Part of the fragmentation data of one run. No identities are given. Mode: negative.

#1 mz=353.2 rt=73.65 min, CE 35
- 251.2 2
- 259.2 9
- 285.2 4
- 307.2 2
- 309.0 18
- 311.4 4
- 325.3 2
- 335.3 100
- 336.2 4
- 337.3 14

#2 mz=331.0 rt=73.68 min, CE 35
- 146.9 6
- 235.0 5
- 259.1 5
- 273.3 9
- 285.2 9
- 286.8 8
- 297.2 4
- 312.7 27
- 313.3 100
- 314.2 4

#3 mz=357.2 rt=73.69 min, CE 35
- 217.2 2
- 257.0 4
- 285.4 3
- 311.2 5
- 313.0 7
- 315.2 4
- 323.4 10
- 339.2 100
- 340.8 3
- 341.5 13

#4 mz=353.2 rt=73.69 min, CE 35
- 251.1 3
- 257.3 3
- 259.2 7
- 291.5 4
- 309.1 15
- 317.1 4
- 321.3 2
- 335.3 100
- 337.3 15
- 338.3 2

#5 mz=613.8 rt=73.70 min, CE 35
- 251.1 59
- 339.3 35
- 374.8 43
- 515.3 33
- 540.2 29
- 567.2 96
- 568.3 44
- 570.0 61
- 575.6 54
- 595.5 100

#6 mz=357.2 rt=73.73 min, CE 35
- 257.2 3
- 285.2 2
- 297.6 4
- 311.0 6
- 313.2 5
- 315.3 3
- 321.4 3
- 323.2 7
- 339.4 100
- 341.2 17

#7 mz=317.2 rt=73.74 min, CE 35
- 259.0 1
- 270.9 3
- 273.0 1
- 299.3 100
- 301.3 3

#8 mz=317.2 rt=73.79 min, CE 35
- 255.3 1
- 271.0 1
- 272.9 2
- 281.2 1
- 299.3 100
- 301.1 2

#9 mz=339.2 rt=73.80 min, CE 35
- 182.9 21
- 184.0 3
- 196.9 3
- 271.1 3
- 275.4 5
- 295.2 5
- 303.4 4
- 309.5 3
- 321.3 100
- 323.2 14

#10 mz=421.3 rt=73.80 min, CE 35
- 257.2 26
- 325.2 39
- 339.0 25
- 341.4 19
- 357.3 100
- 375.1 61
- 376.8 52
- 394.2 28
- 402.6 17
- 403.6 16

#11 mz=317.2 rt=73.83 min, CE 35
- 273.3 2
- 299.3 100
- 301.1 5

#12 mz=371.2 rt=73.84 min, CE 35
- 259.0 2
- 301.3 3
- 311.0 3
- 325.3 8
- 327.2 8
- 328.3 2
- 335.4 11
- 337.2 3
- 353.2 100
- 355.2 5

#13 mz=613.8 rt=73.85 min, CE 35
- 326.1 33
- 443.3 41
- 477.0 22
- 539.8 68
- 568.3 40
- 569.4 33
- 576.1 27
- 576.8 24
- 595.1 57
- 596.3 100

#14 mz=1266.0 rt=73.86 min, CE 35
- 1006.2 25
- 1098.6 13
- 1106.1 100
- 1240.5 6
- 1246.1 18
- 1266.1 8

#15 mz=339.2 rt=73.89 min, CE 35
- 183.0 36
- 196.9 3
- 198.2 3
- 269.2 2
- 271.2 3
- 292.9 5
- 295.1 6
- 321.3 100
- 323.4 14
- 339.5 2

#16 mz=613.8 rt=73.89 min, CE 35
- 343.4 21
- 355.4 33
- 461.4 31
- 484.6 33
- 485.6 22
- 560.5 29
- 567.2 100
- 586.2 31
- 595.7 53
- 613.9 27

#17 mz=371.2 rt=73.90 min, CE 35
- 255.1 5
- 287.2 6
- 311.2 4
- 315.2 6
- 327.0 7
- 329.3 14
- 337.3 12
- 339.3 8
- 341.2 6
- 355.4 100

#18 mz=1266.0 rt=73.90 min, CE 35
- 1005.8 11
- 1106.0 100
- 1238.4 6
- 1246.1 30
- 1266.2 41

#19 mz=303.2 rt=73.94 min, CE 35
- 285.3 100
- 287.2 3

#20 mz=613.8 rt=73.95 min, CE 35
- 375.6 46
- 397.6 32
- 431.2 42
- 539.8 44
- 556.7 51
- 567.1 100
- 570.4 37
- 595.1 43
- 596.0 56
- 597.9 30

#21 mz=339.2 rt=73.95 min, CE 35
- 183.1 28
- 184.1 5
- 239.2 3
- 259.2 3
- 295.4 7
- 303.3 3
- 321.3 100
- 322.1 5
- 323.3 11
- 339.4 3

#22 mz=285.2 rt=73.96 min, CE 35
- 213.2 5
- 223.3 8
- 225.2 7
- 239.2 6
- 241.3 93
- 243.1 7
- 247.1 5
- 267.1 100
- 268.1 14
- 269.2 34

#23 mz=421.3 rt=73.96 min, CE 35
- 319.5 20
- 343.4 33
- 357.5 59
- 363.3 16
- 375.2 28
- 376.0 16
- 377.1 34
- 385.5 19
- 393.2 17
- 403.3 100

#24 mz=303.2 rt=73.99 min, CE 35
- 285.2 100
- 287.3 2

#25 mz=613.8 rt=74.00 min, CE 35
- 325.4 47
- 361.3 29
- 384.1 28
- 465.2 29
- 550.5 45
- 563.2 42
- 568.2 100
- 571.5 47
- 592.0 35
- 596.2 70

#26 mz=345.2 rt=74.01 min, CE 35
- 147.0 12
- 155.1 5
- 257.0 8
- 265.2 6
- 283.2 9
- 300.9 18
- 301.7 6
- 311.3 13
- 327.3 100
- 328.6 5

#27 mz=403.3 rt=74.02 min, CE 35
- 239.5 14
- 279.1 12
- 309.4 18
- 335.4 10
- 339.4 24
- 357.3 100
- 359.2 15
- 385.2 93
- 386.3 11
- 387.7 15

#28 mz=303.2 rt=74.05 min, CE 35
- 285.3 100
- 287.3 2

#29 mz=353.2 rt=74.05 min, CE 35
- 257.2 5
- 259.2 8
- 289.3 3
- 307.3 6
- 309.1 7
- 311.3 3
- 319.3 4
- 335.3 100
- 336.5 5
- 337.3 25

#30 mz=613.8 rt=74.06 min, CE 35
- 302.1 31
- 495.8 51
- 517.0 34
- 567.0 48
- 568.2 70
- 569.1 100
- 570.1 36
- 577.5 44
- 595.2 43
- 596.4 36

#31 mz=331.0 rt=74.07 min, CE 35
- 181.3 3
- 235.0 6
- 269.2 8
- 285.1 3
- 287.2 9
- 297.2 4
- 312.3 12
- 313.3 100
- 314.2 6
- 315.4 13

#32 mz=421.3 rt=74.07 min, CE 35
- 317.4 32
- 325.2 33
- 339.3 62
- 341.2 35
- 357.2 46
- 361.2 37
- 374.9 35
- 375.6 22
- 403.3 100
- 406.0 15

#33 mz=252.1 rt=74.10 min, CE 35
- 179.9 5
- 183.1 7
- 207.1 33
- 208.2 10
- 209.2 11
- 222.1 10
- 223.0 19
- 224.2 6
- 249.3 6
- 252.2 100

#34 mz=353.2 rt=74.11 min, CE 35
- 171.1 2
- 238.9 3
- 259.2 6
- 277.3 3
- 283.3 2
- 309.3 7
- 311.4 3
- 317.3 13
- 335.2 100
- 337.4 20

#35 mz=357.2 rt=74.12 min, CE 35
- 201.1 3
- 255.2 3
- 263.3 3
- 285.2 4
- 295.1 3
- 311.3 4
- 313.1 10
- 323.4 10
- 339.3 100
- 341.3 14

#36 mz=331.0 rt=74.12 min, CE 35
- 217.0 4
- 235.1 4
- 269.3 3
- 271.0 4
- 285.3 4
- 287.2 3
- 295.1 7
- 312.3 13
- 313.3 100
- 315.4 5

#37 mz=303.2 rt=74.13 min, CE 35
- 285.2 100
- 287.3 3

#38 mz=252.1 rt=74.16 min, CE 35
- 179.9 5
- 206.2 5
- 207.1 36
- 208.1 23
- 209.2 28
- 222.1 19
- 223.2 19
- 224.2 14
- 233.2 6
- 252.2 100

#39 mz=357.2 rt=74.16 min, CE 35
- 257.3 3
- 261.5 3
- 263.5 3
- 285.4 2
- 299.3 3
- 313.2 10
- 323.4 11
- 327.6 3
- 339.2 100
- 341.3 22

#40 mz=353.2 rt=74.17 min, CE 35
- 259.2 15
- 285.1 3
- 291.4 3
- 295.4 4
- 307.2 3
- 309.3 10
- 317.3 3
- 319.3 3
- 335.3 100
- 337.3 29

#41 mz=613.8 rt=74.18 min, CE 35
- 310.8 42
- 531.2 92
- 532.3 87
- 539.1 70
- 555.3 100
- 567.8 54
- 570.0 46
- 578.3 49
- 581.0 73
- 595.4 54

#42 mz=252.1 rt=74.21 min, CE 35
- 195.1 8
- 207.1 16
- 208.2 17
- 209.2 12
- 221.4 6
- 222.1 9
- 223.1 12
- 224.2 10
- 234.0 6
- 252.1 100

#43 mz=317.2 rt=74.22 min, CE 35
- 273.1 1
- 299.2 100
- 301.2 1

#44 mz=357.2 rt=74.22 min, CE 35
- 173.2 3
- 185.1 3
- 243.3 5
- 257.2 3
- 271.6 3
- 313.1 4
- 315.2 4
- 323.2 10
- 339.3 100
- 341.4 23

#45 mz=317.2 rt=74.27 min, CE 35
- 271.0 1
- 273.2 2
- 299.2 100
- 301.4 3

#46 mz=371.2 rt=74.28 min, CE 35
- 255.2 2
- 283.3 2
- 299.3 2
- 311.4 4
- 325.1 8
- 327.4 4
- 335.3 5
- 343.3 3
- 353.4 100
- 355.3 5

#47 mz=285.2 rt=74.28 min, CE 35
- 169.1 3
- 223.1 5
- 225.2 3
- 239.3 3
- 241.3 100
- 249.1 5
- 257.2 3
- 267.2 73
- 268.0 6
- 269.2 21

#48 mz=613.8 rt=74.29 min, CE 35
- 215.8 26
- 283.1 55
- 373.5 21
- 485.4 22
- 551.5 33
- 567.1 100
- 568.1 30
- 570.2 50
- 595.7 89
- 596.5 19

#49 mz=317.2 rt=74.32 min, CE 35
- 271.0 2
- 299.3 100
- 301.3 2

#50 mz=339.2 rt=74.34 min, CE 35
- 183.0 25
- 197.2 6
- 225.2 3
- 271.3 4
- 275.5 5
- 295.4 3
- 311.2 4
- 321.3 100
- 323.4 13
- 339.3 5

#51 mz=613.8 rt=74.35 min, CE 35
- 384.3 39
- 507.4 31
- 518.4 23
- 545.0 18
- 567.5 82
- 569.2 22
- 570.3 55
- 590.1 20
- 595.4 35
- 596.6 100

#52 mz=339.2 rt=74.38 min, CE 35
- 183.0 37
- 197.0 5
- 198.2 5
- 209.2 3
- 268.2 5
- 292.9 5
- 295.3 10
- 321.3 100
- 322.3 8
- 323.3 22

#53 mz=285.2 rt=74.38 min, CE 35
- 155.3 3
- 169.2 3
- 225.3 3
- 237.1 3
- 239.2 7
- 241.2 75
- 249.2 9
- 267.1 100
- 268.1 3
- 269.3 22

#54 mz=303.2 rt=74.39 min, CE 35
- 285.2 100
- 287.2 2

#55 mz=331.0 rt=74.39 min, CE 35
- 217.3 5
- 235.0 16
- 245.5 5
- 247.1 5
- 269.6 6
- 285.2 10
- 286.7 5
- 313.3 100
- 314.3 9
- 315.3 5

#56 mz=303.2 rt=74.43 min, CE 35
- 285.2 100
- 287.3 2

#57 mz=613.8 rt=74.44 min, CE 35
- 272.2 41
- 461.1 42
- 517.5 30
- 567.5 67
- 568.3 52
- 577.2 34
- 593.4 100
- 595.1 66
- 596.4 83
- 609.2 71

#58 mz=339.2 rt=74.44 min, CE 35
- 170.1 3
- 183.0 31
- 184.0 3
- 271.1 9
- 275.3 5
- 277.3 2
- 295.3 11
- 311.1 4
- 321.3 100
- 323.4 19

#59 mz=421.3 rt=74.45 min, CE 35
- 311.0 16
- 325.3 39
- 339.2 37
- 357.5 66
- 359.2 19
- 371.1 19
- 375.1 40
- 376.9 18
- 403.4 100
- 404.0 17

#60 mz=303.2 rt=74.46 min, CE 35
- 285.2 100
- 287.3 3

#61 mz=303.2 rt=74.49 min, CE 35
- 285.2 100
- 287.3 3

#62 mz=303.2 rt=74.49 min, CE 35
- 285.3 36
- 286.2 100
- 287.1 2
- 288.3 2

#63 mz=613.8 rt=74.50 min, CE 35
- 427.2 19
- 508.1 19
- 514.9 18
- 545.5 34
- 554.7 21
- 566.9 100
- 567.8 50
- 568.5 27
- 595.3 44
- 605.5 19

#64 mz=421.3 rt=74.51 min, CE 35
- 285.0 75
- 325.5 48
- 339.4 49
- 341.6 100
- 357.4 35
- 375.1 90
- 377.0 57
- 378.1 74
- 403.1 71
- 403.8 35

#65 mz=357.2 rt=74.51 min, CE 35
- 169.0 3
- 253.2 2
- 299.3 4
- 313.3 4
- 315.5 3
- 325.3 2
- 327.7 2
- 339.2 2
- 341.3 100
- 343.2 10

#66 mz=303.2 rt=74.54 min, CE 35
- 285.2 100
- 287.3 2

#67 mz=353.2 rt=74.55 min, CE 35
- 259.2 13
- 269.3 3
- 281.2 4
- 295.2 6
- 307.0 6
- 309.3 9
- 317.2 3
- 335.2 100
- 336.2 4
- 337.4 16

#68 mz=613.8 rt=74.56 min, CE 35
- 321.5 34
- 413.5 43
- 469.3 47
- 545.3 27
- 554.7 52
- 567.4 100
- 570.1 41
- 576.2 54
- 595.3 57
- 596.2 63

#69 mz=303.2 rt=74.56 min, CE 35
- 285.3 26
- 286.2 100

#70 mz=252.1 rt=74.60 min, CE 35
- 149.9 9
- 150.9 18
- 195.2 17
- 207.2 27
- 208.0 29
- 209.2 37
- 223.2 16
- 233.3 40
- 234.4 32
- 252.2 100

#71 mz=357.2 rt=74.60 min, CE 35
- 187.0 3
- 229.2 3
- 257.2 2
- 285.2 3
- 299.2 8
- 313.2 6
- 323.3 9
- 337.8 2
- 339.3 100
- 341.4 18

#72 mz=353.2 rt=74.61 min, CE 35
- 184.9 4
- 227.2 5
- 259.3 18
- 269.5 5
- 307.3 6
- 309.2 7
- 311.3 6
- 317.2 4
- 335.2 100
- 337.3 34

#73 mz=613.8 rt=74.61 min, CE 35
- 231.0 34
- 329.0 29
- 443.3 54
- 482.2 41
- 529.0 88
- 551.3 40
- 566.9 52
- 568.5 100
- 569.9 42
- 596.1 84

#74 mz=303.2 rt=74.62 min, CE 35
- 174.9 2
- 285.3 36
- 286.3 100
- 287.5 2
- 288.4 1

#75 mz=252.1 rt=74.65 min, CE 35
- 194.9 12
- 207.1 24
- 208.2 17
- 209.3 73
- 210.3 7
- 223.1 18
- 224.1 9
- 233.2 7
- 237.1 7
- 252.1 100

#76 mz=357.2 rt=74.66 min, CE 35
- 269.5 3
- 285.3 5
- 297.3 5
- 311.1 6
- 313.0 4
- 323.3 4
- 329.4 3
- 339.3 100
- 341.3 15
- 342.2 4

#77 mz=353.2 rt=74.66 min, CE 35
- 209.1 4
- 257.2 4
- 259.2 11
- 307.0 4
- 309.0 10
- 319.3 3
- 325.3 3
- 335.2 100
- 336.3 4
- 337.2 24

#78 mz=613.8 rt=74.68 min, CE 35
- 429.2 21
- 431.6 27
- 504.4 23
- 515.1 25
- 567.0 100
- 569.4 33
- 571.9 18
- 577.2 21
- 595.1 53
- 596.5 40

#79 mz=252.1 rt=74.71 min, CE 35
- 97.0 4
- 207.2 15
- 208.0 28
- 209.1 15
- 210.2 11
- 222.3 12
- 223.2 7
- 224.0 7
- 233.2 10
- 252.2 100

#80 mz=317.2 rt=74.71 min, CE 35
- 271.1 1
- 273.1 1
- 299.2 100
- 301.3 1

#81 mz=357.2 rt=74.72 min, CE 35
- 229.0 3
- 257.1 3
- 285.1 3
- 297.3 3
- 311.0 4
- 313.7 5
- 323.4 11
- 338.3 2
- 339.4 100
- 341.3 21

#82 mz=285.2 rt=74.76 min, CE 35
- 169.2 3
- 223.1 3
- 225.2 7
- 239.3 5
- 241.2 100
- 249.1 6
- 267.1 68
- 268.2 4
- 269.2 36
- 285.1 3

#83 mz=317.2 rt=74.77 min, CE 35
- 271.1 2
- 273.2 2
- 299.2 100

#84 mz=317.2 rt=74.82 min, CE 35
- 273.2 1
- 299.3 100
- 301.1 2
- 301.8 1

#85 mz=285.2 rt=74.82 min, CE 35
- 169.2 2
- 171.3 2
- 225.2 7
- 239.2 4
- 241.2 100
- 249.1 3
- 257.1 2
- 267.2 86
- 267.9 11
- 269.3 32

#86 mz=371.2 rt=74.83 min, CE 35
- 269.1 2
- 277.6 3
- 301.4 4
- 311.0 2
- 325.4 10
- 326.9 4
- 335.1 7
- 343.6 3
- 353.3 100
- 355.3 4

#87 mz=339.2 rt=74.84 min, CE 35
- 173.0 2
- 182.9 18
- 184.0 4
- 293.3 2
- 295.0 8
- 296.1 5
- 321.3 100
- 322.4 2
- 323.2 13
- 339.4 2

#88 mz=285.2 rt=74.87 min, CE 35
- 92.9 3
- 223.2 4
- 225.2 8
- 239.3 4
- 241.1 100
- 249.2 6
- 257.3 5
- 267.2 100
- 268.1 9
- 269.2 46

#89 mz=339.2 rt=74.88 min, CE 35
- 170.1 4
- 183.1 22
- 184.0 7
- 213.2 5
- 271.3 4
- 293.2 5
- 295.2 13
- 321.3 100
- 323.3 19
- 339.1 4

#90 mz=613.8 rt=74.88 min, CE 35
- 283.0 66
- 295.1 84
- 357.4 83
- 483.3 96
- 489.1 84
- 542.3 68
- 550.2 89
- 577.3 71
- 594.9 100
- 595.6 92

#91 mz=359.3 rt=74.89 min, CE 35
- 283.4 4
- 297.4 3
- 313.2 3
- 315.3 4
- 323.3 7
- 325.2 6
- 340.3 3
- 341.4 100
- 342.7 8
- 343.5 15

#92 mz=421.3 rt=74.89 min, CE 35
- 324.0 18
- 325.4 31
- 339.3 15
- 354.1 22
- 357.4 71
- 361.3 27
- 363.1 28
- 375.2 55
- 377.2 18
- 403.2 100

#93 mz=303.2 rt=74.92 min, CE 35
- 285.2 100
- 287.3 3

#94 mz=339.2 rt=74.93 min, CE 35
- 183.1 33
- 184.1 9
- 239.1 5
- 268.3 9
- 283.3 4
- 291.1 9
- 295.2 18
- 321.2 100
- 322.2 7
- 323.4 17

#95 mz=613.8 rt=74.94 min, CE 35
- 388.5 27
- 455.3 21
- 546.3 20
- 567.3 46
- 569.1 30
- 571.8 20
- 590.9 79
- 594.5 30
- 595.5 100
- 596.6 45

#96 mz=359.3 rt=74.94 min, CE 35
- 186.8 1
- 294.7 1
- 313.3 2
- 315.0 3
- 316.0 2
- 319.3 2
- 323.3 7
- 341.3 100
- 342.1 3
- 343.3 13

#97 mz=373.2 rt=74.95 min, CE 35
- 271.2 4
- 311.4 6
- 313.7 3
- 328.9 4
- 337.3 25
- 338.2 5
- 341.2 4
- 353.2 5
- 355.3 100
- 357.2 7

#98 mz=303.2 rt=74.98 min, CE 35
- 285.2 100
- 287.3 3

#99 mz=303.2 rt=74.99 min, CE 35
- 260.0 2
- 285.2 26
- 286.2 100
- 287.7 3

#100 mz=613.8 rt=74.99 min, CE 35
- 259.3 74
- 508.3 100
- 555.2 49
- 567.4 81
- 568.0 75
- 569.3 75
- 577.9 75
- 581.2 59
- 595.1 69
- 605.1 66

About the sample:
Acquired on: LTQ-FT (Thermo Fisher Scientific)
Sample: a blank or control run
Data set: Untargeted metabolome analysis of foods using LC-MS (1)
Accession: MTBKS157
